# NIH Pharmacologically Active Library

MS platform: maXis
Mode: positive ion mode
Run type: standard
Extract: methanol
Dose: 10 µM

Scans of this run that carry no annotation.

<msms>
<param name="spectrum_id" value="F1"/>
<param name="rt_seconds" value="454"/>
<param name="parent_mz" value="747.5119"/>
<mass>177.093 205.085 206.085 223.095 233.081 251.091 252.096 253.099 351.109 403.208 463.225 575.354 576.362 635.369 687.478 688.489 693.347 709.380 710.380 711.378 745.539 747.502</mass>
<h>10 54 12 11 25 75 15 11 10 13 20 18 12 14 17 13 15 89 32 29 13 100</h>
</msms>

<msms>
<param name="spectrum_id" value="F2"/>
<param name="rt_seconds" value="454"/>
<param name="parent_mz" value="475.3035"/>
<mass>161.139 188.134 191.179 215.038 227.035 235.003 251.045 252.049 253.053 257.108 282.038 283.725 289.098 306.154 307.109 308.110 326.106 363.171 364.173 365.168 401.230 473.347</mass>
<h>4 4 4 4 4 4 100 8 4 4 4 4 8 4 43 12 4 26 9 4 9 5</h>
</msms>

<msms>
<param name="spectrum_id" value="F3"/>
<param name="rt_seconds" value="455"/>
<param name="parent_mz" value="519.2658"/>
<mass>144.937 184.894 236.106 250.954 251.044 252.069 301.294 311.206 320.858 327.286 364.170 395.168 402.062 404.284 408.244 475.407 479.266 479.325 480.266 487.996 517.367 517.419</mass>
<h>28 33 36 27 29 40 28 33 28 31 26 33 30 27 27 26 100 31 71 26 52 29</h>
</msms>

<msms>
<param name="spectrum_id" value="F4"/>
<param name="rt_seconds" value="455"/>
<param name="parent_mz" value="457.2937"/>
<mass>109.099 133.105 147.101 160.007 163.154 184.891 273.075 274.142 289.101 290.110 291.111 303.086 307.782 325.108 326.192 345.163 346.162 354.998 400.989 437.424 454.912 455.349</mass>
<h>50 58 42 49 44 48 44 33 37 37 51 33 33 42 40 100 36 62 42 54 32 51</h>
</msms>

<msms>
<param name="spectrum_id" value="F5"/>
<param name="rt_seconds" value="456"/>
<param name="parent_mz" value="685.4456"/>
<mass>386.825 440.211 441.217 495.261 496.257 497.267 519.258 552.331 553.327 593.399 621.425 678.505 682.763 683.441</mass>
<h>39 67 59 44 63 90 46 44 50 39 47 43 49 100</h>
</msms>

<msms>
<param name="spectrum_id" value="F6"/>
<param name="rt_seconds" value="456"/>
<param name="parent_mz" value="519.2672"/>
<mass>105.068 117.021 148.119 162.982 168.976 251.093 251.140 253.137 261.254 295.200 305.169 307.105 391.926 407.311 419.239 453.279 479.330 503.235 517.326 517.374 517.432 517.475</mass>
<h>40 32 33 35 29 30 38 32 32 33 31 35 33 36 31 46 32 100 88 51 31 44</h>
</msms>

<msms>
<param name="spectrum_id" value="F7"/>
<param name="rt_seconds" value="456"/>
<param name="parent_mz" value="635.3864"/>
<mass>109.064 159.080 161.095 187.077 205.084 209.083 223.094 224.097 233.082 251.091 252.100 269.103 269.136 270.099 325.165 438.307 463.232 516.330 575.360 576.342 632.441 633.430</mass>
<h>32 32 46 60 59 31 57 27 48 100 35 50 32 36 31 49 53 35 60 31 67 60</h>
</msms>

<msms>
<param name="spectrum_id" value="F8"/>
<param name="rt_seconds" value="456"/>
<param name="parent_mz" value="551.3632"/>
<mass>151.075 161.065 179.071 185.081 187.084 197.080 207.067 223.166 225.078 251.088 297.214 321.130 379.207 437.209 437.332 438.216 439.230 489.318 490.325 507.368 527.953 549.345</mass>
<h>26 14 22 20 14 19 23 14 35 15 14 29 14 28 14 15 43 17 15 16 13 100</h>
</msms>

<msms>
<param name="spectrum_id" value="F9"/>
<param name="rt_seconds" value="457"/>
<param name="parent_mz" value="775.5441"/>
<mass>97.070 101.976 116.106 137.061 221.083 229.043 251.039 252.878 318.137 341.137 341.215 349.202 383.236 391.296 519.238 533.276 551.296 571.097 589.332 663.408 668.722 773.592</mass>
<h>38 36 37 43 41 48 36 41 51 36 36 45 36 46 45 72 52 39 36 100 42 36</h>
</msms>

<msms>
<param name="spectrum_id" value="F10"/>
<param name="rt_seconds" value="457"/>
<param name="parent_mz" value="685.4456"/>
<mass>266.722 335.219 339.676 369.284 371.241 384.141 422.689 440.206 496.267 497.280 498.262 519.253 574.383 587.329 609.392 615.683 656.350 675.098 682.465 683.423 683.886</mass>
<h>45 50 56 44 66 60 44 46 88 82 51 100 45 45 47 48 42 45 61 71 55</h>
</msms>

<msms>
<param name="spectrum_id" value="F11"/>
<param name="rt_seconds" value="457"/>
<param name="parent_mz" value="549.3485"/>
<mass>97.029 123.076 133.065 151.080 161.061 179.068 189.053 207.064 225.076 226.074 227.086 234.150 253.150 321.137 327.106 377.196 437.212 439.233 489.315 490.323 493.263 509.374</mass>
<h>19 21 71 31 50 39 61 97 100 22 23 20 19 21 21 27 47 23 94 36 27 21</h>
</msms>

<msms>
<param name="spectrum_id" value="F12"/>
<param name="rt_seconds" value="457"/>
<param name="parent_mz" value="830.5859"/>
<mass>133.091 171.099 214.160 242.153 259.102 260.166 270.148 277.105 288.155 295.117 316.145 318.158 334.166 519.276 598.402 658.426 686.435 710.543 718.443 770.555 771.565 828.547</mass>
<h>45 65 40 52 58 47 79 45 40 39 41 36 87 40 40 66 41 92 42 100 35 78</h>
</msms>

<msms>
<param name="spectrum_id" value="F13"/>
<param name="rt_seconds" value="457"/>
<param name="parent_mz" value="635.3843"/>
<mass>68.940 135.087 163.073 187.070 189.129 205.085 209.081 223.094 233.073 251.091 252.094 269.101 308.150 325.159 326.135 326.182 347.147 575.345 632.423 633.398 633.410 633.450</mass>
<h>22 22 25 49 24 92 39 31 34 100 30 40 40 29 25 22 22 53 33 33 26 36</h>
</msms>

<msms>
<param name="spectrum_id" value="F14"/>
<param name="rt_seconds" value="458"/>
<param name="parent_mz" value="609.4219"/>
<mass>137.105 175.140 185.894 244.134 249.141 250.128 251.149 272.142 315.102 326.128 341.023 363.178 433.395 457.118 478.372 485.485 489.325 538.435 560.850 606.421 607.407 607.871</mass>
<h>84 72 72 81 65 93 88 72 65 74 67 81 84 79 75 65 72 65 100 67 98 82</h>
</msms>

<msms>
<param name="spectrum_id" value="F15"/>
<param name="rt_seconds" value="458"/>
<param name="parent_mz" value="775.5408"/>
<mass>88.106 153.055 205.086 231.111 251.149 266.790 302.162 385.233 421.135 428.190 439.142 459.175 551.355 578.268 646.394 660.272 663.414 664.396 674.468 716.586 773.614 775.530</mass>
<h>9 9 11 11 11 10 12 10 10 9 13 11 15 10 11 9 28 14 10 9 12 100</h>
</msms>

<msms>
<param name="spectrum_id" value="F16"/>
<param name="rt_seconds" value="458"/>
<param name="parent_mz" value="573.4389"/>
<mass>168.932 184.882 199.086 251.099 271.076 271.112 277.156 291.145 292.134 304.234 306.175 313.285 318.215 331.230 370.202 391.257 400.169 462.289 479.796 528.630 554.285 571.393</mass>
<h>80 89 76 76 73 82 100 93 73 76 73 76 96 73 84 73 80 80 75 80 78 100</h>
</msms>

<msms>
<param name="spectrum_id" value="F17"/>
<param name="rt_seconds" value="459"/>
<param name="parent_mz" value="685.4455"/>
<mass>155.987 159.102 184.892 225.070 234.177 238.200 317.162 371.176 384.149 440.189 441.214 497.274 519.249 520.266 554.956 585.426 631.933 642.650 661.925 675.792 676.428 683.872</mass>
<h>67 66 59 59 60 55 56 62 92 100 59 65 87 67 59 59 65 66 58 59 59 66</h>
</msms>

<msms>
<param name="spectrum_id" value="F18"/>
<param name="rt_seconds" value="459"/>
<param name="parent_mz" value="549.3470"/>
<mass>105.073 133.065 151.072 161.059 179.072 183.065 184.067 189.051 207.064 208.070 209.076 225.076 226.082 253.144 261.116 281.132 377.196 378.202 432.232 437.213 489.321 549.340</mass>
<h>16 41 16 42 53 16 17 29 34 23 15 100 17 18 16 16 31 17 14 29 48 61</h>
</msms>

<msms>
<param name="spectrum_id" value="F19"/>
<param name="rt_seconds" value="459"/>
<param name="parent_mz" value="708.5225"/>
<mass>115.074 250.132 327.207 328.075 367.359 383.146 384.149 400.954 439.209 440.206 495.255 496.272 551.331 552.314 552.342 553.306 563.389 607.385 652.374 663.448 706.467 706.502</mass>
<h>24 20 21 22 23 59 19 19 100 19 50 43 76 32 21 23 22 59 21 34 29 22</h>
</msms>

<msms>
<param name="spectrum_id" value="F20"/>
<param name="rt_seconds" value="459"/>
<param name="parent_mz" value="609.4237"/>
<mass>48.045 134.999 137.023 190.797 235.159 249.148 268.008 283.267 290.134 310.304 313.116 324.348 327.052 329.158 346.203 352.819 366.151 369.674 499.299 550.342 564.429 606.444</mass>
<h>97 76 75 97 100 85 68 71 68 71 76 76 95 71 73 93 80 90 73 69 69 71</h>
</msms>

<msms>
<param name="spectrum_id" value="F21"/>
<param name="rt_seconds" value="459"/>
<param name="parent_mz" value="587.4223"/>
<mass>112.046 164.102 224.891 271.093 281.293 297.276 301.208 309.336 316.113 324.333 381.294 479.250 482.250 488.133 513.326 519.257 527.409 534.030 547.381 566.578 584.375 587.415</mass>
<h>16 12 12 14 12 12 12 15 16 13 12 12 12 14 12 14 13 13 12 15 15 100</h>
</msms>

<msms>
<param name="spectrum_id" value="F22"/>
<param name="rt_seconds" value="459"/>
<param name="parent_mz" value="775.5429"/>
<mass>109.074 166.135 169.126 183.066 223.948 293.043 334.764 421.142 439.176 495.292 533.255 534.264 551.300 587.311 662.760 663.399 664.417 733.483 773.128 773.581 774.017 775.532</mass>
<h>23 27 24 28 25 22 25 36 23 25 25 32 80 25 26 72 27 27 24 31 26 100</h>
</msms>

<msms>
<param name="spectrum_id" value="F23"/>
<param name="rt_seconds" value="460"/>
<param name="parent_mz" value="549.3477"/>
<mass>121.064 133.064 135.048 135.078 137.058 139.075 151.073 161.060 167.068 179.071 185.080 189.055 207.065 225.076 377.193 377.198 379.209 489.318 490.314 491.334 546.382 547.380</mass>
<h>35 88 24 23 29 100 23 66 79 76 51 50 81 75 38 42 35 41 26 45 32 26</h>
</msms>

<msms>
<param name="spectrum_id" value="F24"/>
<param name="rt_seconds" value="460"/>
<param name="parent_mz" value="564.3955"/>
<mass>136.858 149.049 150.022 184.890 212.130 238.071 239.054 240.892 258.136 259.135 282.291 294.824 322.213 369.204 370.250 371.251 482.371 503.377 504.362 505.359 527.194 562.346</mass>
<h>32 29 28 32 29 29 28 26 45 43 41 29 28 28 87 46 50 30 100 59 27 28</h>
</msms>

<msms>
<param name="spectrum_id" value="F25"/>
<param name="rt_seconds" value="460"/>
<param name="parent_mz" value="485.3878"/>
<mass>136.065 165.056 165.156 170.111 184.887 185.143 200.143 241.195 267.119 273.161 281.119 282.854 306.175 334.214 390.789 407.283 423.345 426.348 444.458 447.286 457.356 485.386</mass>
<h>11 9 12 13 10 11 12 10 10 9 10 10 11 10 9 11 13 11 11 9 12 100</h>
</msms>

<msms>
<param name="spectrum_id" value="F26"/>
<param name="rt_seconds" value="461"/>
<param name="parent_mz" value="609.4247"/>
<mass>109.080 133.091 137.112 158.967 165.924 175.114 184.886 188.946 215.114 223.088 242.951 279.946 293.166 310.312 325.173 347.174 355.055 369.196 445.083 565.434 606.341 609.420</mass>
<h>29 29 27 27 25 22 25 27 22 22 27 29 22 29 23 24 24 21 27 22 25 100</h>
</msms>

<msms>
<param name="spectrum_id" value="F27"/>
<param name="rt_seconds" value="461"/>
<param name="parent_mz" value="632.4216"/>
<mass>99.083 113.135 184.887 191.168 205.086 219.149 233.079 244.136 251.089 262.135 266.136 290.135 293.173 294.170 306.136 308.144 309.146 383.384 572.383 573.397 630.392 632.418</mass>
<h>37 36 44 37 66 52 60 42 46 38 51 49 58 88 38 48 62 36 65 41 42 100</h>
</msms>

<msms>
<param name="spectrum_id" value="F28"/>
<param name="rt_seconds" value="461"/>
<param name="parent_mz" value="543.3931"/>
<mass>111.049 122.098 139.079 161.061 174.083 185.113 207.066 242.092 264.114 293.858 360.415 361.398 391.304 414.752 432.228 434.244 498.401 516.338 541.350 541.441 541.493 543.386</mass>
<h>9 8 9 8 8 8 15 12 15 9 9 8 9 9 26 26 9 9 10 13 9 100</h>
</msms>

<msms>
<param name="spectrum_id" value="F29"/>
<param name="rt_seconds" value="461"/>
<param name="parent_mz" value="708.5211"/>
<mass>162.908 165.143 208.132 228.144 250.152 259.052 259.090 322.193 327.080 384.144 439.205 440.210 495.258 496.261 551.321 552.343 555.748 594.398 597.386 607.382 663.451 705.467</mass>
<h>24 28 28 26 65 24 28 27 34 26 62 24 100 85 68 27 28 32 30 61 51 65</h>
</msms>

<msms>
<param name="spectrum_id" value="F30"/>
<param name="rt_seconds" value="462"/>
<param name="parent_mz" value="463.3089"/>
<mass>165.161 170.966 174.090 186.016 194.021 198.098 208.173 223.091 233.161 253.093 254.129 295.111 300.014 301.294 315.165 320.285 351.176 355.126 398.681 421.253 423.254 461.380</mass>
<h>61 68 60 82 76 81 76 71 65 56 74 74 58 58 71 73 90 74 68 65 100 73</h>
</msms>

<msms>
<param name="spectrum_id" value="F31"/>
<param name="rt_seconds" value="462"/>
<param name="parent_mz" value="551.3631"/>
<mass>121.073 137.054 139.074 151.072 161.061 179.075 183.064 185.081 207.061 218.128 225.073 226.081 227.082 265.070 281.134 377.189 379.205 439.237 489.317 491.325 549.343 551.355</mass>
<h>33 33 33 49 32 85 41 37 56 32 61 39 32 37 38 40 36 47 43 56 100 74</h>
</msms>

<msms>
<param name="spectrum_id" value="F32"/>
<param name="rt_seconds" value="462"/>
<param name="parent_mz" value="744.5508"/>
<mass>161.095 187.076 189.090 205.086 233.078 244.135 251.091 252.094 269.103 270.099 403.207 463.230 515.324 572.394 573.393 575.356 630.397 635.386 684.519 687.480 688.483 742.519</mass>
<h>11 36 11 32 24 12 100 17 30 10 19 11 11 17 15 15 12 15 14 23 13 45</h>
</msms>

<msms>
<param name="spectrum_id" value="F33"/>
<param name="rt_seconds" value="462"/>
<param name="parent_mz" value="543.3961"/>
<mass>121.058 135.117 140.137 153.090 156.069 161.127 184.878 191.030 209.113 264.120 284.715 290.117 293.138 294.097 332.223 376.177 432.233 434.258 455.481 490.299 503.338 535.318</mass>
<h>73 57 57 53 57 61 71 65 59 55 53 60 64 56 60 55 97 100 69 92 92 57</h>
</msms>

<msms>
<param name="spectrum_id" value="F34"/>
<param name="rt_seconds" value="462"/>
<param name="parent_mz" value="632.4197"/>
<mass>151.138 165.097 184.888 188.140 189.133 205.082 209.073 233.073 234.150 250.141 264.151 274.096 286.036 288.134 293.178 294.178 323.370 352.236 356.053 464.226 473.257 572.383</mass>
<h>78 69 70 96 66 62 59 70 89 69 61 61 62 66 82 65 100 62 65 65 68 84</h>
</msms>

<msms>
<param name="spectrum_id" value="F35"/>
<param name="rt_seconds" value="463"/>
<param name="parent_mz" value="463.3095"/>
<mass>68.065 94.020 109.103 121.108 130.967 157.047 162.081 170.964 183.069 184.889 199.097 213.800 231.106 291.791 294.784 351.179 351.695 352.181 353.187 460.335 461.356 461.413</mass>
<h>27 26 25 21 21 28 21 22 23 21 23 21 22 25 22 100 22 38 37 28 35 28</h>
</msms>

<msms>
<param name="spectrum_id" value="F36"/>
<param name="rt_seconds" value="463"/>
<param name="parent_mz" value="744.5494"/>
<mass>160.082 161.097 187.075 189.093 205.087 223.098 233.083 251.091 252.095 269.104 305.172 308.151 463.227 515.326 572.398 575.353 684.514 685.517 687.485 688.473 742.519 744.540</mass>
<h>9 9 20 13 33 14 32 100 10 45 12 15 18 14 12 15 9 17 35 9 22 45</h>
</msms>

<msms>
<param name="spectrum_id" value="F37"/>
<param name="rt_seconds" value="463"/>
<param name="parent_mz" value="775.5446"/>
<mass>107.969 255.286 267.093 291.217 325.058 365.177 391.285 421.137 439.149 516.831 531.540 534.269 550.251 551.283 552.276 589.336 645.402 663.405 664.405 664.425 665.420 773.509</mass>
<h>40 46 36 41 40 36 47 63 58 36 47 46 62 48 56 56 56 100 40 45 44 60</h>
</msms>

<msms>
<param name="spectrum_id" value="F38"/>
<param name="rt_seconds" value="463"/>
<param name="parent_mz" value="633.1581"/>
<mass>121.100 131.122 149.061 161.170 216.108 223.058 224.062 224.148 225.048 299.072 300.076 323.159 329.082 331.194 348.400 373.215 455.155 505.362 573.411 631.398 631.416 631.433</mass>
<h>27 27 50 33 27 39 43 25 30 33 36 27 26 42 31 28 28 27 39 58 46 100</h>
</msms>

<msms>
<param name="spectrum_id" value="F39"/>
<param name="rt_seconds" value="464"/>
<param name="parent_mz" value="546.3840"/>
<mass>44.932 121.078 137.056 163.076 165.053 170.101 171.071 201.076 220.096 276.179 377.208 419.904 427.323 434.246 438.219 472.531 481.280 497.381 507.371 543.324 543.384 544.431</mass>
<h>29 31 42 29 62 28 30 51 29 33 45 29 29 49 32 41 34 31 47 31 100 53</h>
</msms>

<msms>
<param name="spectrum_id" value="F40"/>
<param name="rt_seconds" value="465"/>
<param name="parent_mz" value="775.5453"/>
<mass>117.092 133.984 150.977 158.964 176.076 305.117 311.025 337.157 382.146 407.236 420.826 428.183 437.691 441.405 464.287 528.324 551.281 552.282 645.409 645.449 663.419 699.444</mass>
<h>33 33 35 32 31 35 37 32 36 31 31 33 34 44 33 33 100 44 34 39 63 32</h>
</msms>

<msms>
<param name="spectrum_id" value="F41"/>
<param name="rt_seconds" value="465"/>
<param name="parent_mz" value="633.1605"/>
<mass>58.952 80.046 186.897 189.099 200.109 214.233 227.048 237.092 248.127 266.137 268.142 279.068 290.138 292.199 293.170 300.080 320.114 345.179 358.303 379.183 458.255 631.423</mass>
<h>37 37 36 41 41 38 41 37 87 98 36 37 41 41 100 48 37 37 41 40 41 60</h>
</msms>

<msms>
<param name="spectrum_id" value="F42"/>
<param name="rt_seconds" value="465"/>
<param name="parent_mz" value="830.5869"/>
<mass>190.099 231.093 265.966 277.105 279.152 280.159 288.157 295.117 306.140 306.180 334.163 335.166 337.131 487.291 544.288 568.371 598.402 658.426 718.461 770.555 773.528 828.555</mass>
<h>42 67 47 100 57 35 71 55 35 42 40 38 45 50 44 45 68 80 50 80 44 80</h>
</msms>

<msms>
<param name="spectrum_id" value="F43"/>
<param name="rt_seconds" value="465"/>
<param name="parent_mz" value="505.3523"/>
<mass>118.924 129.985 175.087 177.111 185.889 203.188 205.218 220.031 236.055 237.046 275.132 338.258 353.781 370.276 373.165 391.206 393.225 420.228 426.714 449.415 453.453 503.340</mass>
<h>33 62 33 29 32 38 35 33 36 34 30 29 39 35 35 65 100 33 34 29 27 48</h>
</msms>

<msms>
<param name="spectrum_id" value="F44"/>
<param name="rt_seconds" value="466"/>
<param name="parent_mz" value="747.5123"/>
<mass>159.080 177.089 187.075 205.086 215.068 223.096 233.081 251.091 252.095 269.102 403.207 515.333 575.357 627.461 687.478 688.478 693.351 709.378 710.380 711.375 744.535 745.540</mass>
<h>14 13 39 45 12 22 46 100 22 60 12 18 22 13 28 12 26 72 24 15 19 15</h>
</msms>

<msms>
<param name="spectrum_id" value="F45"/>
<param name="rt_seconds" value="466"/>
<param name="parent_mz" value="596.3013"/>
<mass>140.010 163.149 176.150 185.883 190.132 223.079 253.064 278.160 280.185 292.100 341.347 375.402 442.039 443.233 473.119 497.275 498.295 511.370 511.734 557.372 568.360 596.293</mass>
<h>4 5 4 4 5 5 4 4 5 5 4 5 4 5 5 6 5 4 4 4 5 100</h>
</msms>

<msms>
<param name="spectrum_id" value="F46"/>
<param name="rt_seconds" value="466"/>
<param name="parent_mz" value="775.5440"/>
<mass>110.084 145.837 201.076 286.181 286.811 308.117 335.225 357.997 417.045 421.145 494.667 524.346 533.265 551.285 553.315 589.345 645.399 663.412 664.412 716.468 751.667 767.250</mass>
<h>38 42 42 52 42 49 39 44 53 43 42 74 89 100 40 49 42 98 90 39 43 39</h>
</msms>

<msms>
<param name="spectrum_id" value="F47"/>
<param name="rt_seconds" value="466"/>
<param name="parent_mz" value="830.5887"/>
<mass>239.174 242.151 249.113 260.166 270.153 277.108 288.159 289.159 290.201 306.167 334.171 337.122 366.211 484.253 486.275 557.386 577.387 657.403 659.428 770.555 773.518 828.572</mass>
<h>33 30 79 41 47 39 30 60 35 100 55 39 43 35 36 30 29 29 42 65 34 67</h>
</msms>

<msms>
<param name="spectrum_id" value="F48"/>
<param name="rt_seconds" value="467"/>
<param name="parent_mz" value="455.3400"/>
<mass>153.053 161.147 184.888 195.029 204.172 208.027 210.032 228.769 236.133 254.786 255.060 258.187 296.186 312.246 339.008 349.183 369.234 370.999 371.237 371.736 397.303 406.023</mass>
<h>85 78 70 93 68 74 78 85 68 74 74 85 87 93 78 72 72 100 68 72 93 89</h>
</msms>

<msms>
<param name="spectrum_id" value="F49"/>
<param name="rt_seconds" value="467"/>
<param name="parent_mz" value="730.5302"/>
<mass>171.081 173.060 226.161 228.167 250.141 261.163 293.168 306.168 346.162 379.198 498.289 501.302 614.356 670.425 671.432 673.445 685.431 686.436 687.445 728.478 728.996 730.520</mass>
<h>44 32 54 37 59 31 65 44 33 35 52 37 38 58 54 57 38 100 56 71 68 60</h>
</msms>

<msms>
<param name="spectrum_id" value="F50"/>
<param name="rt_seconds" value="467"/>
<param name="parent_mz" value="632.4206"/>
<mass>76.997 122.098 152.177 160.050 162.091 175.037 175.074 175.127 225.129 226.044 226.953 266.136 267.076 267.150 268.996 295.912 477.324 478.332 517.369 545.413 575.332 629.387</mass>
<h>51 46 56 46 48 48 59 51 61 53 74 100 47 90 48 68 53 46 49 47 46 48</h>
</msms>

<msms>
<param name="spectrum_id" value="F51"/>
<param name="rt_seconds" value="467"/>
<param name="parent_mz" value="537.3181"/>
<mass>119.088 149.029 154.083 159.853 163.108 181.125 199.032 210.800 236.117 259.026 267.008 270.238 274.781 293.254 318.783 324.125 354.821 388.141 425.825 493.437 535.345 537.311</mass>
<h>7 6 6 6 10 7 5 7 6 6 6 6 7 6 9 6 7 6 6 6 8 100</h>
</msms>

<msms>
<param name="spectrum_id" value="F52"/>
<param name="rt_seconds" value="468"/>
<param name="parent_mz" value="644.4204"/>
<mass>105.076 119.047 132.871 146.065 158.973 161.120 165.061 207.134 213.188 234.145 256.125 274.147 280.162 321.158 361.269 362.161 363.180 535.328 584.399 586.419 587.422 588.417</mass>
<h>52 48 48 50 47 80 90 63 50 74 72 55 89 50 47 61 68 48 67 60 100 51</h>
</msms>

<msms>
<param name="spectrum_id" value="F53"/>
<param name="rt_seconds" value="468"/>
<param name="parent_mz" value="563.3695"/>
<mass>107.083 133.055 151.075 153.043 179.068 180.072 197.077 211.006 234.156 236.123 259.096 336.857 389.994 391.036 391.210 448.250 451.231 503.335 532.264 560.397 561.398 563.370</mass>
<h>15 13 44 13 45 15 59 13 14 15 14 13 17 13 21 31 27 34 13 15 36 100</h>
</msms>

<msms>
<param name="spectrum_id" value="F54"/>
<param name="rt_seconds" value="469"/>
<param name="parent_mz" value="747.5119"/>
<mass>159.079 177.093 187.076 188.077 189.093 205.085 206.090 223.097 233.081 251.093 269.100 463.229 515.334 575.357 684.515 687.476 693.344 709.382 710.378 744.532 745.543 747.501</mass>
<h>28 17 25 16 15 40 18 30 55 73 68 15 23 33 15 26 17 24 14 17 17 100</h>
</msms>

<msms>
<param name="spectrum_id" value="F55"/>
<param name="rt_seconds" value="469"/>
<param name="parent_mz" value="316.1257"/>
<mass>105.071 116.003 117.067 119.086 126.010 135.080 143.014 154.017 163.112 167.861 197.080 217.039 231.046 250.261 253.239 258.181 260.059 261.067 262.066 266.092 272.067 316.124</mass>
<h>46 27 32 44 24 31 25 29 43 24 24 25 42 26 25 25 100 26 55 26 25 58</h>
</msms>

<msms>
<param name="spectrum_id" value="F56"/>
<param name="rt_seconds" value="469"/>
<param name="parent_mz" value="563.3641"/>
<mass>116.914 133.065 149.059 151.072 152.078 179.070 197.083 198.082 199.089 211.052 236.123 239.090 389.896 391.212 423.443 448.255 449.266 451.220 503.336 560.399 561.397 563.360</mass>
<h>17 29 24 31 17 90 79 34 15 26 21 14 14 21 17 23 15 33 35 32 68 100</h>
</msms>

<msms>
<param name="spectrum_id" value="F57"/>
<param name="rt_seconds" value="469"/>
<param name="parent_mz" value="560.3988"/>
<mass>105.075 133.066 134.070 135.078 150.132 151.076 169.831 179.073 197.082 207.130 234.116 236.127 239.090 279.081 391.215 446.258 448.265 449.264 451.232 452.318 503.330 558.379</mass>
<h>15 49 21 24 27 93 18 100 76 16 16 22 36 27 42 20 65 22 37 15 23 36</h>
</msms>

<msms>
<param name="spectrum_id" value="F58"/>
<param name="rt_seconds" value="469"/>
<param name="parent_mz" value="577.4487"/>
<mass>123.103 223.166 237.132 278.250 282.275 295.181 296.296 322.222 349.701 372.243 385.362 419.170 511.370 518.606 533.358 537.328 574.411 574.512 575.379 575.428 575.873 577.449</mass>
<h>8 7 7 7 9 6 7 7 6 7 6 7 6 9 7 7 10 7 11 11 9 100</h>
</msms>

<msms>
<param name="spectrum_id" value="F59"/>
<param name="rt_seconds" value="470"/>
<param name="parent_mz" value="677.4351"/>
<mass>162.860 177.126 205.087 216.061 249.104 251.097 252.160 267.158 275.125 309.163 366.878 439.210 466.686 503.359 505.279 505.344 552.380 557.373 557.988 565.300 617.398 617.482</mass>
<h>62 68 75 55 57 64 61 63 64 59 58 84 57 57 92 64 71 61 57 89 100 71</h>
</msms>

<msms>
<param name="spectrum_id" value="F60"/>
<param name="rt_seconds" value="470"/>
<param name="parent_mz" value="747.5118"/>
<mass>159.081 177.091 187.075 189.088 205.086 215.070 223.096 233.081 251.092 252.093 269.102 403.206 515.332 627.457 687.477 688.482 709.380 710.379 711.384 744.533 745.542 747.502</mass>
<h>16 18 52 23 63 17 20 77 100 22 79 21 31 16 39 18 82 26 20 24 22 96</h>
</msms>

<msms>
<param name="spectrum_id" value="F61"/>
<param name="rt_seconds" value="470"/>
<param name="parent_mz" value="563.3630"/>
<mass>153.092 163.109 179.067 181.121 197.080 199.077 208.129 239.090 337.146 350.144 368.703 389.249 391.202 448.264 450.271 451.237 473.860 503.329 511.451 560.387 561.396 563.365</mass>
<h>28 24 66 33 50 22 24 58 22 23 22 25 30 40 22 41 23 56 29 46 96 100</h>
</msms>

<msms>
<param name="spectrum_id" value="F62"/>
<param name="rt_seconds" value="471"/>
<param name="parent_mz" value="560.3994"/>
<mass>119.088 133.064 151.076 179.071 181.123 197.081 234.116 239.095 271.099 279.080 388.244 391.216 446.251 447.257 448.267 449.289 500.359 502.295 503.337 557.470 558.378 560.394</mass>
<h>10 19 32 28 17 19 10 17 9 16 10 11 35 17 17 26 11 9 22 10 75 100</h>
</msms>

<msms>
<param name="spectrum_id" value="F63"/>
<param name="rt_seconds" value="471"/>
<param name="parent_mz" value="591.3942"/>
<mass>122.100 155.997 184.893 244.137 249.154 296.076 303.191 349.136 367.138 455.999 458.762 461.264 465.256 479.254 481.249 531.420 535.328 589.341 589.398 589.431 589.560 591.389</mass>
<h>7 9 8 10 12 8 9 11 13 8 8 7 8 17 7 8 9 10 8 16 7 100</h>
</msms>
